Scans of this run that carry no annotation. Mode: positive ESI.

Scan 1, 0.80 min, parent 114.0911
• mz:78.889 int:18.9
• mz:114.092 int:100.0

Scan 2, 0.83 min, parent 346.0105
• mz:102.052 int:52.3
• mz:112.098 int:45.3
• mz:116.948 int:39.1
• mz:127.996 int:28.9
• mz:137.058 int:46.1
• mz:143.976 int:50.0
• mz:154.065 int:39.8
• mz:155.108 int:28.9
• mz:156.978 int:32.0
• mz:163.076 int:59.4
• mz:166.085 int:38.3
• mz:172.085 int:50.0
• mz:179.070 int:34.4
• mz:201.998 int:54.7
• mz:232.008 int:25.8
• mz:232.099 int:46.1
• mz:302.036 int:100.0
• mz:310.158 int:39.8
• mz:317.054 int:24.2
• mz:329.185 int:50.0
• mz:330.037 int:31.2
• mz:346.008 int:68.0

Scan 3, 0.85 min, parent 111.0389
• mz:87.002 int:55.3
• mz:98.511 int:100.0
• mz:99.011 int:64.1
• mz:99.530 int:57.9
• mz:100.034 int:57.0

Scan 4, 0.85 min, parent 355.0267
• mz:114.094 int:46.4
• mz:119.971 int:35.5
• mz:120.078 int:40.6
• mz:142.005 int:63.0
• mz:169.987 int:46.4
• mz:174.096 int:42.0
• mz:176.019 int:40.6
• mz:179.023 int:31.9
• mz:185.038 int:39.8
• mz:198.084 int:58.7
• mz:200.005 int:37.0
• mz:221.185 int:50.7
• mz:232.084 int:31.9
• mz:251.004 int:33.3
• mz:267.044 int:39.1
• mz:294.896 int:35.5
• mz:310.035 int:39.8
• mz:311.030 int:32.6
• mz:312.037 int:31.9
• mz:313.042 int:45.7
• mz:337.016 int:39.1
• mz:355.027 int:100.0

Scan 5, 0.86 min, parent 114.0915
• mz:113.935 int:10.5
• mz:114.036 int:2.6
• mz:114.091 int:100.0
• mz:114.113 int:11.8

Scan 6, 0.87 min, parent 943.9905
• mz:188.074 int:35.1
• mz:204.031 int:27.5
• mz:298.138 int:10.5
• mz:315.082 int:18.1
• mz:331.038 int:20.5
• mz:365.112 int:23.4
• mz:396.996 int:17.0
• mz:508.966 int:33.3
• mz:534.323 int:28.1
• mz:555.838 int:24.6
• mz:646.017 int:18.7
• mz:681.030 int:15.8
• mz:683.501 int:27.5
• mz:713.049 int:22.8
• mz:722.919 int:19.3
• mz:728.000 int:15.2
• mz:733.923 int:12.3
• mz:742.994 int:14.6
• mz:779.165 int:11.1
• mz:808.734 int:22.2
• mz:834.237 int:24.6
• mz:943.993 int:100.0

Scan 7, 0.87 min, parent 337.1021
• mz:137.060 int:64.7
• mz:145.063 int:76.5
• mz:166.080 int:78.0
• mz:178.172 int:92.7
• mz:191.902 int:42.7
• mz:213.077 int:75.0
• mz:221.049 int:72.1
• mz:272.881 int:73.5
• mz:319.277 int:100.0
• mz:335.203 int:55.9
• mz:335.258 int:78.0

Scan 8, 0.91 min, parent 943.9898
• mz:192.086 int:15.2
• mz:315.089 int:16.1
• mz:403.024 int:20.3
• mz:426.766 int:23.0
• mz:443.833 int:12.9
• mz:635.926 int:23.0
• mz:650.076 int:24.4
• mz:660.554 int:22.6
• mz:677.031 int:23.0
• mz:712.980 int:21.7
• mz:735.961 int:16.6
• mz:740.947 int:16.1
• mz:767.754 int:15.7
• mz:817.930 int:18.0
• mz:843.010 int:13.8
• mz:915.344 int:10.1
• mz:937.294 int:7.8
• mz:943.990 int:100.0

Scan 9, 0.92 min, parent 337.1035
• mz:133.066 int:42.5
• mz:151.096 int:36.3
• mz:177.020 int:45.1
• mz:204.040 int:57.5
• mz:205.089 int:34.5
• mz:207.050 int:28.3
• mz:225.117 int:44.2
• mz:237.065 int:25.7
• mz:249.036 int:28.3
• mz:257.059 int:45.1
• mz:279.053 int:35.4
• mz:299.052 int:43.4
• mz:319.306 int:32.7
• mz:321.198 int:30.1
• mz:330.055 int:45.1
• mz:337.108 int:100.0

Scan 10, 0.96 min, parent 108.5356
• mz:87.002 int:32.8
• mz:97.513 int:6.0
• mz:98.511 int:100.0

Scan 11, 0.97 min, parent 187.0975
• mz:113.058 int:44.9
• mz:127.074 int:33.9
• mz:146.054 int:21.2
• mz:153.085 int:50.8
• mz:171.108 int:41.5
• mz:175.030 int:100.0

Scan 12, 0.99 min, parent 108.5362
• mz:87.005 int:100.0
• mz:98.110 int:53.6
• mz:99.070 int:62.3
• mz:103.067 int:42.0

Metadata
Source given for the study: Homo sapiens
MS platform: maXis
Preparation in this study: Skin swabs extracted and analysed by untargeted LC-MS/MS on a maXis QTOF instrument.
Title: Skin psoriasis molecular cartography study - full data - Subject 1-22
